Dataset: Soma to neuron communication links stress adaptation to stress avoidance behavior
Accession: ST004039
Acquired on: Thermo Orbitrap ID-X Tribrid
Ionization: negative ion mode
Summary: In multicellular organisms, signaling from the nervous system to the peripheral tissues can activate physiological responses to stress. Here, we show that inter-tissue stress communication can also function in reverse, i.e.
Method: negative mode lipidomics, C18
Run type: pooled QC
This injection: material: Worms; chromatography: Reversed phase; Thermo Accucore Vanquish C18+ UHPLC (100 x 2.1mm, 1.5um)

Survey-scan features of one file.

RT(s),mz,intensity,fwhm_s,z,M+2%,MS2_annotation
1032,889.700,1.1e6,9,1,-,C49H98N2O9P-
1032,655.563,6.6e5,8,1,-,
1034,682.599,9.5e7,8,1,10,C41H80NO6-
1034,622.577,2.9e7,8,1,10,C39H76NO4-
1034,685.573,1.1e7,6,1,10,
1034,723.614,1.1e7,8,1,13,C44H83O7-
1034,782.560,3.9e6,8,1,17,
1034,727.572,3.1e6,11,1,11,
1034,658.554,2.5e6,9,1,29,
1034,1306.183,2.3e6,6,1,40,
1034,764.601,1.6e6,9,1,14,
1034,744.614,1.4e6,9,1,15,
1034,1347.199,1.4e6,6,1,40,
1034,736.570,9.7e5,8,1,-,
1034,668.583,8.9e5,6,1,-,C40H78NO6-
1034,1247.165,6.7e5,6,1,-,
1034,768.635,6.4e5,8,1,12,
1034,1246.163,5.3e5,6,-,-,
1038,739.645,5.5e5,6,1,-,
1040,714.625,4.1e6,6,1,13,C42H84NO7-
1040,859.690,2.0e6,8,1,17,C48H96N2O8P-
1040,654.604,1.9e6,6,1,10,C40H80NO5-
1040,717.599,9.0e5,6,1,-,
1040,741.661,6.0e5,6,1,-,
1041,755.640,6.9e6,6,1,14,
1041,423.420,1.7e6,8,1,-,
1041,527.447,1.3e6,8,1,-,
1041,753.624,7.0e5,6,1,-,
1041,758.614,4.1e5,6,1,-,
1043,872.682,1.4e7,6,1,16,C49H94NO11-
1043,812.660,1.9e6,6,1,13,
1043,772.585,1.9e6,8,1,12,PE 38:1; C43H84NO8P [M-H]-
1043,875.657,1.4e6,6,1,17,
1043,954.685,7.5e5,6,1,22,
1043,848.637,5.6e5,8,1,29,
1044,744.591,5.5e6,8,1,12,
1044,742.575,3.4e6,6,1,-,
1044,652.588,4.9e5,6,1,-,
1044,667.552,4.7e5,12,-,-,
1046,889.700,2.2e6,8,1,17,C49H98N2O9P-
1049,798.601,1.7e6,8,1,14,
1051,904.708,1.1e6,6,1,18,C50H98NO12-
1054,727.573,3.1e6,6,1,10,
1054,921.727,6.6e5,9,1,19,
1054,666.604,4.4e5,8,1,-,C41H80NO5-
1054,770.606,4.2e5,9,1,11,
1055,744.591,5.2e6,8,1,12,
1055,696.614,4.0e6,6,1,12,C42H82NO6-
1055,679.551,1.2e6,11,1,10,
1055,636.593,1.1e6,6,1,-,
1055,699.589,9.8e5,6,1,-,
1055,826.594,5.1e5,8,1,-,
1055,672.570,4.1e5,6,1,-,
1060,654.604,2.2e6,8,1,12,
1061,728.640,1.8e6,8,1,-,C41H83NO5 [M+CH3COO]-
1063,786.601,2.2e6,8,1,14,PE 39:1; C44H86NO8P [M-H]-
1063,756.590,1.9e6,8,1,-,
1063,886.698,1.5e6,6,1,19,C50H96NO11-
1063,684.614,9.8e5,6,1,12,
1066,666.604,4.1e7,8,1,11,C41H80NO5-
1066,669.578,4.5e6,8,1,11,
1066,766.565,2.3e6,8,1,12,
1066,606.582,1.2e6,8,1,-,C39H76NO3-
1066,642.559,1.0e6,8,1,27,
1066,728.620,9.2e5,8,1,14,
1066,1275.197,6.2e5,5,-,-,
1066,652.588,6.0e5,8,1,-,
1066,748.607,4.7e5,8,1,-,
1066,720.575,4.3e5,8,1,-,
1067,696.614,2.9e7,6,1,9,C42H82NO6-
1067,636.593,8.1e6,6,1,11,
1067,699.589,4.0e6,8,1,10,
1067,437.436,2.1e6,6,1,5,
1067,796.575,1.6e6,8,1,20,
1067,672.570,1.2e6,8,1,28,
1067,778.617,1.1e6,6,1,-,
1067,758.629,8.3e5,6,1,14,
1067,804.448,7.2e5,6,1,-,
1067,1305.208,4.5e5,6,-,-,
1067,750.586,4.3e5,8,1,-,
1070,693.567,1.6e6,11,1,13,
1072,728.641,1.8e7,8,1,12,C41H83NO5 [M+CH3COO]-
1072,668.620,7.2e6,6,1,10,
1072,731.615,3.6e6,8,1,12,
1072,828.601,1.8e6,8,1,20,
1072,704.596,1.2e6,8,1,26,C41H83ClNO5-
1072,810.643,9.5e5,6,1,-,
1072,790.656,7.4e5,6,1,-,
1072,782.612,5.1e5,8,1,15,
1073,886.698,2.8e6,8,1,19,C50H96NO11-
1073,786.601,2.0e6,8,1,14,
1073,873.705,4.1e5,9,1,14,
1073,826.676,4.0e5,8,1,-,C48H93NO9 [M-H]-
1075,758.606,1.2e6,8,1,11,
1078,903.716,1.5e6,8,1,18,
1080,651.604,7.2e5,6,1,-,C40H79N2O4-
1081,918.724,8.8e5,6,1,19,C51H100NO12-
1086,686.585,1.0e6,8,1,32,
1087,710.630,2.0e7,8,1,11,C43H84NO6-
1087,650.609,4.9e6,8,1,11,C41H80NO4-
1087,713.604,2.8e6,8,1,12,
1087,680.619,1.5e6,8,1,-,C42H82NO5-
1087,810.591,1.2e6,8,1,21,
1087,792.633,6.8e5,8,1,-,
1089,627.557,2.3e6,6,1,8,
1090,668.620,1.5e7,6,1,12,C41H82NO5-
1090,671.594,1.1e6,8,1,-,
1090,681.567,9.6e5,11,1,11,
1090,768.580,4.8e5,6,1,-,
1090,663.557,4.1e5,6,-,-,
1092,751.645,4.1e6,6,1,13,C46H87O7-
1092,800.616,2.0e6,8,1,14,
1092,742.656,2.0e6,8,1,-,C44H88NO7-
1092,900.713,7.6e5,6,1,-,C51H98NO11-
1093,655.551,7.1e5,6,-,-,
1093,856.422,7.1e5,6,1,-,
1093,698.630,6.7e5,6,1,-,
1093,894.368,5.0e5,8,1,-,
1095,794.407,1.2e7,8,1,7,
1095,797.382,4.3e6,8,1,7,
1095,755.603,2.4e6,12,1,16,
1095,313.078,6.4e5,6,-,-,
1096,686.585,2.2e6,8,1,34,C41H81ClNO4-
1096,696.614,8.9e5,8,1,-,C42H82NO6-
1096,934.880,5.4e5,6,1,-,
1096,917.731,4.1e5,8,1,24,
1098,710.630,9.6e7,6,1,10,C43H84NO6-
1098,650.609,2.3e7,6,1,10,C41H80NO4-
1098,713.604,1.0e7,6,1,11,
1098,680.619,9.9e6,6,1,-,
1098,810.591,2.8e6,8,1,18,
1098,792.632,2.4e6,6,1,11,
1098,1362.246,2.1e6,6,1,52,
1098,772.645,1.6e6,9,1,21,
1098,764.601,8.8e5,6,1,-,
1098,1302.224,6.9e5,6,-,-,
1098,683.593,6.7e5,6,1,-,
1098,796.666,6.2e5,6,1,-,
1099,783.671,1.3e6,6,1,15,
1101,781.656,4.7e5,6,1,-,
1102,742.656,5.0e6,6,1,14,C44H88NO7-
1102,900.713,1.7e6,6,1,21,C51H98NO11-
1102,745.631,1.1e6,6,1,-,
1102,683.638,8.3e5,6,1,-,
1102,718.611,4.3e5,6,1,-,C42H85ClNO5-
1102,842.617,4.3e5,6,1,-,
1113,755.603,3.1e6,6,1,13,
1113,451.452,2.0e6,6,1,-,
1115,724.646,1.6e7,6,1,12,C44H86NO6-
1115,694.635,4.8e6,6,1,-,C43H84NO5-
1115,664.624,3.5e6,6,1,-,C42H82NO4-
1115,727.620,1.6e6,6,1,-,
1115,795.629,8.2e5,6,1,-,
1115,700.601,7.0e5,6,1,31,
1115,824.607,6.5e5,6,1,-,
1115,707.583,4.9e5,9,1,14,
1115,806.648,4.6e5,6,-,-,
1118,756.672,1.3e6,6,1,-,C45H90NO7-
1118,914.729,4.7e5,6,1,-,C50H97NO9 [M+CH3COO]-
1119,682.635,2.9e6,6,1,11,C42H84NO5-
1121,712.646,1.1e6,8,1,-,
1122,832.479,5.7e5,8,1,-,
1124,700.601,1.1e6,8,1,26,
1124,786.661,6.1e5,8,1,20,
1125,724.646,2.1e7,8,1,11,C44H86NO6-
1125,694.635,2.0e7,6,1,-,
1125,664.624,5.1e6,6,1,10,C42H82NO4-
1125,727.620,3.2e6,8,1,13,
1125,697.609,2.0e6,6,1,11,
1125,824.607,1.2e6,8,1,18,
1125,794.596,9.5e5,6,1,19,
1125,806.648,8.1e5,8,1,-,
1125,670.591,4.6e5,6,1,28,
1125,727.664,4.5e5,5,-,-,
1125,634.612,4.4e5,6,1,-,C41H80NO3-
1128,756.671,5.1e6,6,1,14,C43H87NO5 [M+CH3COO]-
1128,696.651,1.7e6,5,-,-,
1128,759.646,1.1e6,6,1,-,
1128,732.627,4.6e5,6,1,-,C43H87NO5 [M+Cl]-
1128,856.633,4.5e5,6,1,-,
1133,665.572,1.1e6,6,1,13,
1133,465.467,5.1e5,6,1,-,
1139,738.661,5.8e6,8,1,13,
1139,678.640,1.3e6,8,1,-,C43H84NO4-
1139,741.636,9.5e5,6,1,-,
1139,714.617,4.0e5,6,-,-,C43H85ClNO4-
1141,708.651,2.4e6,6,1,-,C42H83NO3 [M+CH3COO]-
1144,770.687,1.3e6,8,1,16,C44H89NO5 [M+CH3COO]-
1145,822.439,2.0e7,8,1,8,
1145,696.651,8.0e6,6,1,12,C43H86NO5-
1145,884.454,9.7e5,8,1,10,
1145,655.588,7.6e5,6,1,-,
1145,699.625,4.4e5,6,1,-,
1147,825.413,4.4e6,6,1,7,
1147,922.400,7.9e5,8,1,18,
1147,798.394,6.0e5,6,1,34,
1147,726.661,5.4e5,6,1,-,C42H85NO4 [M+CH3COO]-
1147,994.783,4.4e5,6,1,20,
1148,738.661,1.7e7,8,1,11,
1148,678.640,3.4e6,8,1,13,C43H84NO4-
1148,683.583,2.7e6,6,1,10,
1148,741.636,1.9e6,8,1,10,
1148,714.617,8.9e5,8,1,21,
1150,708.651,4.0e6,6,1,-,
1150,820.664,4.5e5,9,1,-,
1151,770.687,2.4e6,6,1,14,C44H89NO5 [M+CH3COO]-
1162,755.651,6.5e5,5,-,-,
1163,752.677,5.9e6,8,1,-,C44H87NO4 [M+CH3COO]-
1163,722.666,1.3e6,6,1,11,
1163,692.655,1.2e6,8,1,-,C44H86NO4-
1168,710.666,3.2e6,6,1,13,C44H88NO5-
1168,860.510,5.7e5,5,-,-,
1169,479.483,9.7e5,6,1,-,
1169,1030.783,5.2e5,6,1,28,
1169,740.677,5.2e5,6,1,-,C43H87NO4 [M+CH3COO]-
1171,754.693,6.4e5,6,1,14,
1172,722.666,3.6e6,6,1,-,C45H88NO5-
1172,784.703,3.0e6,8,1,15,
1179,966.788,9.3e5,6,1,-,
1183,736.682,1.9e6,6,1,-,C44H87NO3 [M+CH3COO]-
1186,968.804,6.6e5,6,1,26,
1188,850.470,3.3e7,6,1,9,
1188,853.444,4.1e6,6,1,9,
1188,724.682,2.0e6,6,1,14,C45H90NO5-
1188,912.485,1.3e6,6,1,15,
1188,950.431,1.0e6,8,1,16,
1188,1008.798,8.6e5,6,1,33,
1188,1014.788,6.4e5,6,1,-,
1188,826.426,6.4e5,6,1,40,
1188,465.307,4.4e5,136,1,-,
1189,768.708,6.4e5,6,1,-,
1189,982.783,5.9e5,8,1,26,
1197,738.698,8.5e5,6,1,15,C46H92NO5-
1203,995.823,4.3e5,9,-,-,
1215,878.501,2.9e7,6,1,10,
1215,283.264,8.0e6,128,1,-,
1215,881.475,2.3e6,5,1,-,
1215,940.516,1.2e6,5,1,-,
1215,978.462,6.4e5,5,1,-,
1215,994.819,6.0e5,6,1,-,
1215,752.713,4.6e5,6,1,-,
1225,994.819,1.1e6,5,1,-,
1229,996.834,6.8e5,6,1,29,
1235,906.532,1.7e7,5,1,13,
1235,909.506,6.0e5,5,1,-,
1251,934.563,6.1e6,4,1,14,
1264,962.594,1.0e6,3,1,18,
1282,287.994,6.2e6,326,-,-,
1284,288.030,1.2e6,112,-,-,
1285,288.994,5.3e5,221,-,-,
1324,389.309,2.3e6,288,-,-,C22H45O3S-
1326,390.313,4.9e5,288,-,-,
1581,715.038,4.9e5,6,1,-,
1582,305.023,3.9e6,6,1,2,
1582,387.026,3.1e6,6,1,2,
1582,469.029,1.8e6,6,1,3,
1582,551.032,1.3e6,6,1,4,
1582,633.035,7.5e5,6,1,-,
